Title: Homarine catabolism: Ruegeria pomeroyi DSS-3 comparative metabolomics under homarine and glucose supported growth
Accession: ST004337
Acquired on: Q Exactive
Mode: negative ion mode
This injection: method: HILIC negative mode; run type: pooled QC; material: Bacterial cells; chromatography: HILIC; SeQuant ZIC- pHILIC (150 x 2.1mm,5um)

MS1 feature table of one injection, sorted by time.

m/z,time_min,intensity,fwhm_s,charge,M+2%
138.0186,11.81,7.9e4,20,-,-
112.0141,11.81,5.8e4,13,-,-
506.0850,11.82,1.1e5,14,-,-
331.0554,11.82,1.0e5,12,-,-
188.0226,11.82,9.1e4,17,-,-
105.9347,11.82,7.9e4,37,-,-
462.1216,11.84,1.2e5,14,-,-
337.0630,11.85,2.2e5,20,-,-
352.1457,11.85,2.1e5,13,-,-
484.1035,11.85,1.4e5,15,1,-
317.0658,11.85,1.1e5,13,-,-
61.0038,11.85,7.6e4,21,-,-
181.0135,11.85,7.4e4,17,-,-
61.1148,11.87,2.6e5,21,-,-
147.0419,11.87,2.5e5,13,-,-
499.1990,11.87,2.1e5,12,-,-
108.0191,11.87,8.8e4,4,-,-
416.1445,11.87,7.5e4,13,-,-
146.5008,11.87,7.2e4,12,-,-
217.0826,11.87,7.2e4,17,-,-
145.5910,11.87,7.1e4,8,-,-
61.0260,11.87,7.1e4,23,-,-
487.3626,11.87,6.9e4,12,-,-
72.0078,11.87,6.1e4,30,-,-
316.0703,11.88,1.5e5,14,-,-
74.0234,11.88,1.3e5,7,-,-
331.0457,11.88,1.2e5,15,-,-
85.0282,11.88,1.1e5,18,-,-
227.3057,11.88,7.3e4,17,-,-
92.0493,11.88,6.3e4,47,-,-
144.0557,11.88,6.1e4,13,-,-
487.3453,11.88,6.1e4,11,-,-
202.0028,11.91,1.6e5,17,-,-
61.0358,11.91,1.4e5,20,-,-
115.0056,11.91,5.3e4,32,-,-
61.0161,11.93,7.1e4,10,-,-
110.9840,11.95,6.7e4,39,-,-
359.0446,11.95,5.5e4,5,-,-
104.0340,11.96,9.6e4,8,-,-
353.0262,11.96,6.5e4,5,-,-
112.9980,11.98,9.0e4,97,-,-
61.0263,11.98,4.6e4,14,-,-
128.0090,11.98,4.1e4,13,-,-
208.0199,11.99,6.1e4,9,-,-
89.0231,11.99,5.7e4,15,-,-
244.0161,11.99,4.9e4,9,-,-
160.0508,11.99,3.4e4,6,-,-
226.0179,12.01,1.2e5,8,-,-
112.0140,12.01,3.8e4,97,-,-
161.0449,12.03,1.1e5,4,-,-
134.9595,12.03,9.9e4,44,-,-
78.9577,12.04,4.6e4,24,-,-
284.0088,12.04,3.2e4,6,-,-
108.0554,12.06,4.3e4,11,-,-
292.8915,12.06,4.2e4,27,-,-
139.0502,12.06,3.4e4,14,-,-
164.0457,12.06,3.1e4,7,-,-
208.9341,12.07,4.0e4,8,-,-
256.9469,12.07,3.0e4,4,-,-
174.9540,12.09,1.8e5,31,-,-
129.0294,12.09,3.3e4,14,-,-
61.0164,12.11,7.7e4,16,-,-
235.9533,12.11,7.0e4,36,-,-
77.9683,12.11,6.5e4,40,-,-
313.9309,12.11,3.9e4,25,-,-
222.9147,12.12,3.8e4,7,-,-
144.9744,12.12,3.8e4,116,-,-
252.9303,12.12,3.4e4,58,-,-
101.0344,12.14,3.0e4,7,-,-
214.0799,12.16,6.7e4,14,-,-
172.0094,12.16,4.3e4,12,-,-
161.0823,12.16,4.2e4,15,-,-
110.0235,12.16,3.3e4,22,-,-
142.0499,12.17,1.0e5,13,-,-
155.9460,12.17,8.3e4,27,-,-
88.0391,12.17,7.5e4,17,-,-
61.0359,12.17,4.0e4,16,-,-
147.0289,12.19,2.3e5,15,-,-
232.9243,12.19,1.8e5,34,-,-
61.0037,12.19,4.4e4,15,-,-
115.0388,12.21,2.8e5,13,-,-
173.9567,12.21,2.2e5,38,1,-
154.0112,12.21,5.1e4,18,-,-
139.9745,12.22,3.1e4,16,-,-
103.0388,12.22,3.0e4,26,-,-
107.0369,12.24,3.2e4,23,-,-
194.9392,12.25,7.2e4,23,-,-
61.0164,12.25,5.5e4,24,-,-
310.9021,12.25,5.1e4,33,-,-
227.3011,12.25,3.4e4,12,-,-
61.0076,12.27,3.3e4,11,-,-
93.0333,12.29,1.0e5,210,-,-
233.9239,12.29,3.3e4,21,-,-
174.0400,12.30,6.1e4,12,-,-
304.9203,12.34,3.3e4,10,-,-
274.1045,12.35,1.5e5,12,1,-
171.0055,12.35,5.3e4,8,-,-
84.9894,12.35,3.5e4,66,-,-
473.2830,12.35,3.1e4,26,-,-
125.8988,12.37,4.0e4,11,-,-
69.0081,12.39,5.3e4,21,-,-
67.0288,12.39,4.6e4,28,-,-
225.0890,12.39,4.1e4,26,-,-
61.0263,12.39,3.1e4,6,-,-
346.8765,12.39,3.1e4,13,-,-
203.0931,12.39,3.0e4,24,-,-
133.0509,12.40,1.2e5,22,-,-
213.0734,12.40,8.0e4,9,-,-
144.0557,12.40,6.6e4,25,-,-
212.9373,12.40,5.6e4,27,-,-
200.0936,12.40,4.1e4,18,-,-
161.0823,12.40,3.8e4,12,-,-
182.9549,12.40,3.5e4,100,-,-
204.0885,12.40,3.2e4,8,-,-
82.0479,12.40,3.1e4,21,-,-
96.9762,12.44,2.4e5,39,-,-
122.0347,12.44,1.2e5,4,-,-
80.9156,12.44,4.4e4,47,-,-
160.0620,12.44,3.9e4,8,-,-
135.0665,12.44,3.3e4,14,-,-
100.0028,12.44,3.2e4,17,-,-
77.0533,12.46,1.3e5,10,-,-
120.0370,12.46,4.2e4,10,-,-
68.9945,12.46,3.7e4,31,-,-
150.9371,12.46,3.3e4,26,-,-
173.0824,12.47,7.3e4,13,-,-
61.0035,12.47,4.8e4,19,-,-
216.0885,12.47,4.4e4,21,-,-
210.0780,12.47,4.3e4,22,-,-
89.0132,12.47,3.0e4,8,-,-
102.0264,12.49,4.5e4,12,-,-
201.0775,12.49,3.9e4,32,-,-
227.2013,12.50,4.2e4,62,-,-
61.0357,12.52,8.3e4,25,-,-
93.0081,12.52,7.2e4,15,-,-
61.0038,12.52,4.2e4,15,-,-
138.0298,12.52,3.7e4,26,-,-
177.0400,12.52,3.6e4,30,-,-
139.0502,12.52,3.3e4,15,-,-
157.0860,12.52,3.2e4,27,-,-
272.9244,12.55,3.5e4,18,-,-
171.0152,12.57,2.1e5,12,-,-
156.9387,12.57,4.1e4,92,-,-
185.0824,12.57,3.0e4,20,-,-
136.9903,12.58,1.6e5,9,-,-
239.1399,12.60,3.8e4,58,-,-
61.0256,12.60,3.1e4,11,-,-
146.0237,12.63,3.6e4,62,-,-
89.0132,12.63,3.4e4,6,-,-
184.9934,12.65,3.2e4,11,-,-
78.9176,12.65,3.1e4,8,-,-
275.1250,12.67,1.4e5,11,-,-
61.0163,12.67,6.1e4,19,-,-
102.9875,12.67,5.9e4,62,-,-
166.9953,12.67,3.5e4,8,-,-
134.0349,12.68,1.5e5,46,-,-
122.0348,12.68,1.3e5,17,-,-
225.0889,12.68,4.7e4,5,-,-
191.0931,12.68,3.7e4,37,-,-
196.0621,12.68,3.6e4,9,-,-
162.0775,12.68,3.1e4,10,-,-
416.1448,12.70,6.6e4,8,-,-
375.1311,12.72,8.3e4,14,-,-
415.1111,12.72,5.5e4,13,-,-
355.1535,12.72,3.2e4,12,-,-
352.1459,12.73,1.9e5,15,-,-
375.1185,12.73,8.2e4,15,-,-
134.0461,12.73,4.3e4,18,-,-
103.0388,12.73,3.2e4,17,-,-
119.0239,12.78,4.2e4,53,-,-
61.0260,12.78,3.6e4,42,-,-
473.2827,12.80,2.9e4,38,-,-
122.0347,12.81,1.2e5,15,-,-
72.9918,12.81,3.8e4,39,-,-
164.0821,12.81,3.1e4,29,-,-
139.0502,12.81,3.0e4,16,-,-
162.9592,12.84,4.3e4,39,-,-
210.0779,12.84,3.7e4,16,-,-
135.0666,12.86,3.2e4,10,-,-
246.9297,12.88,7.7e4,113,-,-
180.9573,12.91,1.5e5,122,-,-
103.0024,12.91,1.2e5,13,-,-
330.8995,12.91,3.2e4,9,-,-
61.0049,12.92,3.8e4,8,-,-
150.9371,12.97,3.1e4,25,-,-
235.1211,12.99,5.6e4,141,-,-
142.9621,12.99,4.4e4,119,-,-
185.0823,12.99,3.6e4,12,-,-
125.8989,12.99,3.4e4,36,-,-
89.0231,13.04,6.1e4,26,-,-
115.0024,13.06,2.0e5,15,-,-
134.9595,13.06,7.5e4,77,-,-
304.9203,13.06,3.5e4,75,-,-
71.0125,13.07,4.6e4,69,-,-
61.0267,13.07,3.0e4,16,-,-
61.0164,13.10,6.4e4,13,-,-
61.0039,13.10,4.4e4,35,-,-
76.9901,13.17,1.5e5,150,-,-
133.9840,13.17,7.1e4,97,-,-
482.1021,13.18,4.9e4,14,-,-
173.9768,13.18,4.1e4,56,-,-
112.0392,13.18,3.5e4,37,-,-
134.0349,13.20,2.5e5,14,-,-
118.0399,13.20,2.5e5,11,-,-
130.0399,13.20,2.4e5,6,-,-
157.0510,13.20,2.1e5,21,-,-
147.0666,13.20,1.7e5,21,-,-
172.9760,13.20,1.3e5,108,-,-
135.0553,13.20,8.6e4,11,-,-
173.0460,13.20,8.2e4,6,-,-
184.0622,13.20,7.8e4,6,-,-
216.0885,13.20,7.6e4,15,-,-
108.0554,13.20,6.7e4,11,-,-
200.0936,13.20,4.3e4,8,-,-
147.0297,13.20,3.3e4,16,-,-
154.0611,13.20,3.0e4,10,-,-
121.0507,13.22,2.6e5,18,-,-
61.0007,13.22,2.6e5,14,-,-
186.0777,13.22,1.5e5,11,-,-
162.0664,13.22,1.3e5,22,-,-
95.0238,13.22,1.2e5,22,-,-
111.0551,13.22,1.1e5,22,-,-
177.0774,13.22,1.0e5,11,-,-
146.0713,13.22,9.5e4,12,-,-
144.0557,13.22,8.4e4,20,-,-
172.0620,13.22,8.1e4,6,-,-
96.0554,13.22,7.5e4,11,-,-
161.0459,13.22,6.9e4,7,-,-
210.0779,13.22,6.1e4,8,-,-
146.0350,13.22,6.0e4,6,-,-
127.0502,13.22,4.9e4,11,-,-
61.0268,13.22,4.6e4,10,-,-
191.0567,13.22,4.3e4,42,-,-
205.0724,13.22,3.9e4,15,-,-
120.0191,13.22,3.3e4,10,-,-
169.0974,13.22,3.2e4,7,-,-
198.0778,13.23,8.8e4,25,-,-
152.9853,13.23,8.5e4,11,-,-
122.9664,13.23,5.4e4,82,-,-
61.0166,13.23,5.4e4,20,-,-
84.0190,13.23,4.9e4,24,-,-
174.9735,13.23,4.2e4,99,-,-
61.0358,13.25,7.4e4,18,-,-
221.1543,13.25,4.2e4,59,-,-
203.0933,13.25,4.0e4,67,-,-
146.0543,13.26,3.8e4,16,-,-
264.9279,13.26,3.6e4,111,-,-
473.2828,13.26,3.1e4,26,-,-
289.0331,13.28,3.6e4,10,-,-
156.9423,13.29,1.1e5,122,-,-
139.0502,13.29,5.0e4,38,-,-
94.0034,13.29,4.3e4,14,-,-
135.0665,13.29,4.1e4,15,-,-
191.9749,13.29,3.3e4,33,-,-
346.8766,13.31,3.7e4,33,-,-
157.0112,13.31,3.0e4,10,-,-
131.0352,13.33,2.5e5,21,-,-
160.0507,13.33,8.3e4,13,-,-
198.9554,13.33,7.2e4,82,-,-
119.0239,13.33,7.0e4,7,-,-
178.0614,13.33,4.5e4,15,-,-
183.0668,13.33,4.3e4,19,-,-
150.0298,13.33,4.1e4,15,-,-
98.0347,13.33,3.9e4,11,-,-
237.0891,13.33,3.4e4,17,-,-
322.9184,13.34,4.1e4,60,-,-
280.9051,13.36,6.0e4,63,-,-
213.0735,13.37,7.2e4,6,-,-
222.9146,13.37,5.0e4,50,-,-
140.9645,13.39,1.9e5,125,-,-
107.9329,13.41,3.4e4,68,-,-
171.1018,13.41,3.3e4,16,-,-
100.0028,13.42,3.6e4,38,-,-
176.0821,13.42,3.5e4,13,-,-
243.0996,13.42,3.1e4,8,-,-
92.0322,13.44,3.6e4,7,-,-
221.1543,13.44,3.5e4,44,-,-
200.0572,13.44,3.3e4,30,-,-
238.9483,13.45,8.7e4,80,-,-
258.9441,13.45,3.5e4,5,-,-
66.0085,13.48,2.0e5,6,-,-
156.0557,13.48,5.6e4,46,-,-
201.0775,13.48,5.4e4,12,-,-
230.1043,13.48,4.0e4,22,-,-
151.0502,13.48,3.4e4,19,-,-
84.0271,13.48,3.1e4,11,-,-
61.0041,13.50,3.9e4,5,-,-
117.0909,13.53,3.0e4,24,-,-
134.9808,13.55,7.6e4,84,-,-
68.9944,13.57,3.8e4,41,-,-
134.0461,13.57,3.4e4,29,-,-
256.9465,13.58,5.6e4,54,-,-
94.0285,13.58,5.4e4,42,-,-
213.0889,13.60,5.1e4,8,-,-
110.0235,13.60,3.5e4,26,-,-
85.0394,13.60,3.0e4,20,-,-
116.9584,13.61,3.5e4,26,-,-
61.0166,13.63,1.0e5,5,-,-
176.0821,13.63,3.3e4,9,-,-
227.2013,13.63,3.3e4,39,-,-
61.0084,13.63,3.1e4,14,-,-
152.0455,13.64,7.8e4,11,-,-
190.0727,13.64,7.3e4,35,-,-
166.0613,13.64,6.3e4,14,-,-
185.0824,13.64,6.0e4,8,-,-
272.9242,13.64,5.7e4,17,-,-
138.0298,13.64,5.6e4,8,-,-
174.0664,13.64,5.6e4,33,-,-
225.0890,13.64,5.5e4,46,-,-
135.0301,13.64,5.5e4,7,-,-
162.0776,13.64,5.1e4,16,-,-
108.0384,13.64,5.0e4,12,-,-
146.0543,13.64,3.9e4,9,-,-
137.0457,13.64,3.8e4,6,-,-
196.0622,13.64,3.7e4,34,-,-
84.9894,13.64,3.7e4,24,-,-
204.0886,13.64,3.7e4,13,-,-
188.0571,13.64,3.6e4,10,-,-
94.0034,13.64,3.3e4,9,-,-
167.0567,13.64,3.2e4,11,-,-
367.0358,13.66,1.9e5,14,-,-
214.0813,13.66,6.5e4,11,-,-
166.9565,13.66,4.0e4,38,-,-
61.0358,13.68,7.7e4,21,-,-
158.0462,13.68,5.4e4,21,-,-
116.0242,13.68,5.4e4,27,-,-
200.0935,13.68,4.5e4,52,-,-
179.0566,13.68,3.6e4,5,-,-
227.3028,13.68,3.4e4,26,-,-
191.9749,13.71,3.7e4,25,-,-
61.0266,13.71,3.2e4,15,-,-
259.0223,13.73,1.2e5,14,-,-
192.9717,13.73,3.8e4,45,-,-
206.9519,13.74,7.0e4,74,-,-
214.9332,13.76,6.4e4,24,-,-
275.0888,13.78,3.4e4,9,-,-
100.9843,13.79,1.1e5,41,-,-
162.0774,13.79,3.2e4,4,-,-
151.0503,13.81,3.0e4,23,-,-
171.9904,13.82,1.6e5,10,-,-
240.9459,13.82,3.2e4,28,-,-
228.0887,13.84,5.4e4,23,-,-
338.8949,13.84,4.2e4,25,-,-
100.0028,13.84,3.4e4,19,-,-
180.0771,13.84,3.0e4,15,-,-
96.9588,13.85,2.4e5,18,-,-
200.9857,13.85,3.9e4,11,-,-
239.9492,13.85,3.0e4,11,-,-
132.9832,13.87,2.3e5,118,-,-
150.0299,13.87,4.6e4,11,-,-
61.0054,13.87,3.0e4,11,-,-
157.0112,13.87,2.9e4,14,-,-
148.9609,13.89,1.4e5,81,-,-
190.9742,13.89,7.8e4,55,-,-
61.0264,13.89,3.6e4,12,-,-
204.0887,13.90,3.2e4,9,-,-
134.0461,13.90,3.1e4,14,-,-
159.0301,13.90,3.0e4,11,-,-
188.9537,13.92,5.7e4,79,-,-
61.0166,13.98,5.0e4,7,-,-
188.0570,14.03,4.5e4,14,-,-
158.0462,14.03,4.3e4,9,-,-
194.9302,14.05,3.9e4,11,-,-
234.9226,14.05,3.5e4,7,-,-
158.9336,14.06,3.6e4,6,-,-
283.6370,14.06,3.1e4,37,-,-
242.9041,14.08,5.0e4,5,-,-
168.9627,14.09,4.6e4,9,-,-
210.9076,14.09,3.7e4,11,-,-
238.8786,14.13,8.0e4,9,-,-
194.9051,14.13,5.7e4,5,-,-
192.9095,14.13,3.6e4,9,-,-
162.0775,14.14,4.5e4,9,-,-
146.0543,14.14,3.6e4,13,-,-
174.0777,14.14,3.2e4,16,-,-
252.9145,14.16,2.4e5,4,-,-
270.9253,14.16,1.9e5,6,-,-
138.0662,14.16,1.7e5,15,-,-
107.0239,14.16,1.5e5,12,-,-
176.9320,14.16,1.1e5,14,-,-
69.0081,14.16,8.3e4,8,-,-
67.0289,14.16,7.6e4,6,-,-
140.0455,14.16,5.9e4,9,-,-
138.0297,14.16,4.8e4,5,-,-
112.0391,14.16,4.2e4,10,-,-
147.0666,14.17,1.2e5,11,-,-
336.8465,14.17,6.9e4,8,-,-
275.0887,14.17,6.2e4,7,-,-
149.0082,14.19,9.6e4,7,-,-
434.8136,14.19,7.7e4,7,-,-
116.0341,14.19,4.9e4,9,-,-
158.0073,14.20,1.5e5,66,-,-
305.0686,14.20,1.4e5,7,-,-
138.0186,14.20,7.9e4,40,-,-
214.0803,14.20,7.0e4,32,-,-
336.8589,14.20,6.0e4,7,-,-
75.9933,14.22,1.4e5,139,-,-
129.0909,14.22,6.6e4,12,-,-
107.0432,14.23,2.2e5,15,-,-
133.0508,14.23,2.2e5,22,-,-
